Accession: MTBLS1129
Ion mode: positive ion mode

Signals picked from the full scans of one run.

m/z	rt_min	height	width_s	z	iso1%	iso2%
533.844	6.47	1.4e4	3	2	34	-
533.343	6.47	1.2e4	2	1	37	-
528.362	6.47	1.2e4	6	-	-	-
518.774	6.47	1.1e4	4	-	-	-
271.650	6.47	8.2e3	4	2	30	-
552.319	6.47	7.1e3	5	2	68	-
550.316	6.47	6.7e3	3	2	50	-
280.959	6.47	6.1e3	3	-	-	-
290.158	6.47	6.1e3	5	-	-	-
625.456	6.47	5.1e4	3	1	27	-
524.158	6.47	4.7e4	2	-	-	-
441.308	6.47	3.2e4	3	1	20	-
184.072	6.47	2.5e4	4	-	-	-
273.166	6.47	2.4e4	4	2	51	-
526.887	6.47	1.7e4	3	-	-	-
239.636	6.47	1.6e4	3	-	-	-
500.805	6.47	1.2e4	3	-	-	-
759.971	6.47	1.2e4	3	1	39	-
510.284	6.47	1.1e4	3	2	57	-
981.612	6.47	9.5e3	3	1	62	30
770.965	6.47	8.8e3	3	2	91	-
499.531	6.47	8.7e3	2	-	-	-
509.288	6.47	8.6e3	3	-	-	-
240.099	6.47	7.9e3	4	-	-	-
435.224	6.47	7.8e3	5	-	-	-
998.091	6.47	7.7e3	3	1	36	-
521.828	6.47	7.6e3	3	-	-	-
290.639	6.47	6.7e3	5	-	-	-
439.796	6.48	6.1e4	3	-	-	-
420.287	6.48	4.7e4	3	1	20	-
717.946	6.48	4.5e4	3	2	76	-
284.295	6.48	4.0e4	3	1	19	-
491.312	6.48	4.0e4	3	2	65	-
875.587	6.48	3.3e4	2	1	42	-
417.236	6.48	3.3e4	3	1	19	-
364.260	6.48	2.5e4	3	1	17	-
736.917	6.48	2.0e4	3	2	72	-
508.287	6.48	1.6e4	3	2	45	-
230.638	6.48	1.4e4	3	2	37	-
477.779	6.48	1.2e4	3	-	-	-
395.255	6.48	1.2e4	3	1	21	-
460.500	6.48	1.1e4	3	-	-	-
441.047	6.48	1.1e4	2	-	-	-
282.652	6.48	1.0e4	4	2	28	-
507.283	6.48	9.9e3	4	-	-	-
770.958	6.48	9.0e3	3	2	90	-
728.931	6.48	8.9e3	3	2	87	-
709.956	6.48	7.1e3	2	2	96	-
509.282	6.48	7.1e3	3	-	-	-
852.480	6.48	5.8e3	3	-	-	-
456.219	6.48	3.5e4	4	-	-	-
474.229	6.48	2.2e4	4	-	-	-
482.583	6.48	2.0e4	2	-	-	-
479.297	6.48	2.0e4	3	2	41	-
476.746	6.48	1.2e4	4	-	-	-
897.557	6.48	1.1e4	3	1	55	30
494.217	6.48	1.1e4	3	1	42	41
449.784	6.48	1.1e4	3	1	18	-
870.490	6.48	1.1e4	3	1	44	15
451.212	6.48	9.5e3	4	-	-	-
694.891	6.48	8.5e3	3	2	75	-
956.057	6.48	7.1e3	3	-	-	-
931.501	6.48	6.1e3	2	1	55	52
660.528	6.48	5.7e3	3	-	-	-
260.658	6.49	4.2e4	4	2	26	-
251.149	6.49	1.3e4	4	-	-	-
247.630	6.49	9.2e3	4	-	-	-
260.149	6.50	2.7e4	3	-	-	-
480.741	6.50	2.3e4	2	-	-	-
506.279	6.50	1.6e4	5	-	-	-
539.241	6.50	8.4e3	4	-	-	-
503.328	6.50	2.8e4	2	-	-	-
530.323	6.50	1.6e4	3	1	34	-
279.094	6.51	3.3e4	1	-	-	-
151.033	6.51	6.9e3	1	-	-	-
629.313	6.52	1.3e4	5	1	26	-
564.296	6.52	1.2e4	3	1	27	-
327.289	6.52	1.1e4	3	1	23	-
562.244	6.52	1.0e4	5	-	-	-
443.254	6.52	5.7e3	3	-	-	-
548.373	6.52	1.5e4	3	1	24	-
305.662	6.52	1.3e4	3	2	33	-
459.248	6.52	8.2e3	3	-	-	-
570.351	6.52	6.8e3	2	-	-	-
494.318	6.52	5.9e3	16	-	-	-
594.351	6.53	3.6e4	2	1	28	7
427.304	6.53	6.0e3	29	-	-	-
518.257	6.53	2.8e4	3	-	-	-
300.991	6.53	8.2e3	5	1	21	-
363.320	6.53	6.4e3	3	-	-	-
625.391	6.53	6.3e3	21	-	-	-
414.356	6.54	7.8e3	3	-	-	-
406.277	6.55	2.3e4	2	1	19	-
274.656	6.55	1.7e4	6	-	-	-
361.233	6.55	1.6e4	30	-	-	-
468.309	6.55	3.3e4	5	1	20	-
399.177	6.55	9.7e3	3	-	-	-
319.137	6.56	1.2e4	6	2	35	-
563.297	6.56	9.0e3	6	-	-	-
61.007	6.56	6.2e3	31	-	-	-
532.382	6.56	3.4e4	6	1	27	-
621.297	6.56	1.7e4	5	1	29	-
411.094	6.56	1.3e4	3	1	39	18
581.307	6.57	2.6e4	5	1	25	5
637.265	6.57	1.8e4	5	1	25	-
574.311	6.57	9.1e3	5	1	27	-
97.990	6.57	2.0e4	30	-	-	-
123.040	6.58	8.1e3	32	-	-	-
255.945	6.58	5.9e3	8	-	-	-
452.372	6.58	1.9e4	3	1	28	-
326.379	6.59	6.5e3	3	1	23	-
512.306	6.61	9.8e3	3	2	58	-
440.409	6.62	1.2e4	3	1	28	-
414.357	6.62	3.0e4	3	1	24	5
565.255	6.62	1.1e4	4	1	25	-
867.543	6.62	5.8e3	5	1	56	-
483.288	6.63	5.2e4	3	2	52	-
358.367	6.63	5.0e4	3	1	21	4
273.667	6.63	4.3e4	4	-	-	-
782.565	6.63	3.9e4	5	-	-	-
725.556	6.63	2.9e4	5	1	40	23
443.246	6.63	2.3e4	3	-	-	-
482.234	6.63	2.2e4	4	-	-	-
441.207	6.63	1.5e4	3	1	24	-
270.609	6.63	1.5e4	4	-	-	-
310.310	6.63	1.3e4	3	1	20	-
965.563	6.63	1.3e4	3	1	46	17
446.302	6.63	1.2e4	3	1	21	-
520.232	6.63	1.0e4	4	1	46	-
502.763	6.63	7.8e3	3	-	-	-
475.297	6.63	6.7e3	2	2	62	-
471.282	6.63	6.2e3	2	-	-	-
464.703	6.63	6.7e4	3	1	31	-
464.814	6.63	4.6e4	3	1	40	-
292.300	6.63	3.3e4	3	1	19	-
243.644	6.63	2.6e4	4	2	36	-
505.317	6.63	1.2e4	3	2	52	-
508.605	6.63	9.4e3	2	-	-	-
780.542	6.63	8.5e3	4	1	43	-
465.921	6.63	7.3e3	3	-	-	-
390.275	6.63	6.7e3	4	-	-	-
586.326	6.64	8.5e3	2	-	-	-
293.662	6.64	4.0e4	3	2	29	-
485.282	6.64	1.7e4	2	2	50	-
525.309	6.64	1.3e4	5	2	52	-
548.609	6.64	8.8e3	2	-	-	-
528.341	6.65	5.7e4	3	1	18	-
272.659	6.65	2.4e4	3	2	31	-
632.322	6.65	5.5e3	4	1	35	-
490.290	6.65	4.2e4	3	1	19	-
450.296	6.65	3.8e4	3	1	20	-
253.633	6.65	3.8e4	3	2	22	-
468.531	6.65	2.6e4	3	-	-	-
463.213	6.65	1.6e4	3	-	-	-
262.637	6.66	6.6e3	2	-	-	-
368.351	6.66	1.3e4	3	-	-	-
375.249	6.66	1.3e4	3	-	-	-
736.481	6.67	7.8e3	3	1	35	-
617.310	6.67	7.0e3	3	1	26	-
184.072	6.67	5.8e3	3	-	-	-
473.262	6.67	1.1e4	3	-	-	-
316.632	6.67	1.0e4	3	2	32	-
492.345	6.67	7.3e3	3	-	-	-
510.585	6.68	5.1e4	3	1	6	-
594.307	6.68	2.3e4	3	1	26	-
510.766	6.68	9.0e3	2	-	-	-
611.298	6.68	6.0e3	3	1	46	-
283.661	6.68	1.3e4	3	-	-	-
692.457	6.70	7.6e3	4	1	35	-
305.269	6.70	5.4e4	3	1	15	4
349.295	6.70	3.7e4	3	-	-	-
81.520	6.70	1.8e4	31	-	-	-
151.096	6.70	1.2e4	3	1	11	-
394.351	6.70	8.5e3	3	1	28	-
350.325	6.71	3.2e4	3	1	20	-
343.223	6.71	8.7e3	2	1	27	-
464.703	6.72	9.4e3	3	-	-	-
483.287	6.72	6.0e3	3	2	55	-
228.233	6.72	1.7e4	3	-	-	-
490.262	6.72	1.1e4	3	1	23	-
447.217	6.72	1.1e4	4	-	-	-
243.644	6.72	7.8e3	5	1	22	-
245.635	6.73	2.4e4	5	2	25	-
452.530	6.73	1.3e4	3	-	-	-
648.430	6.74	6.1e3	5	1	40	-
474.294	6.74	2.5e4	5	1	21	-
426.355	6.75	1.4e4	3	-	-	-
634.450	6.75	6.2e3	4	1	30	-
495.364	6.75	5.6e3	3	-	-	-
61.007	6.75	6.2e3	31	-	-	-
112.977	6.76	6.2e3	30	-	-	-
590.424	6.76	8.1e3	4	1	27	-
158.026	6.77	2.2e4	32	-	-	-
604.403	6.77	6.1e3	4	1	38	-
494.333	6.77	2.7e4	2	-	-	-
495.327	6.78	6.2e3	3	-	-	-
167.011	6.78	8.1e3	30	-	-	-
546.398	6.78	7.7e3	4	1	30	-
184.002	6.78	6.6e3	10	-	-	-
400.274	6.78	5.8e3	12	-	-	-
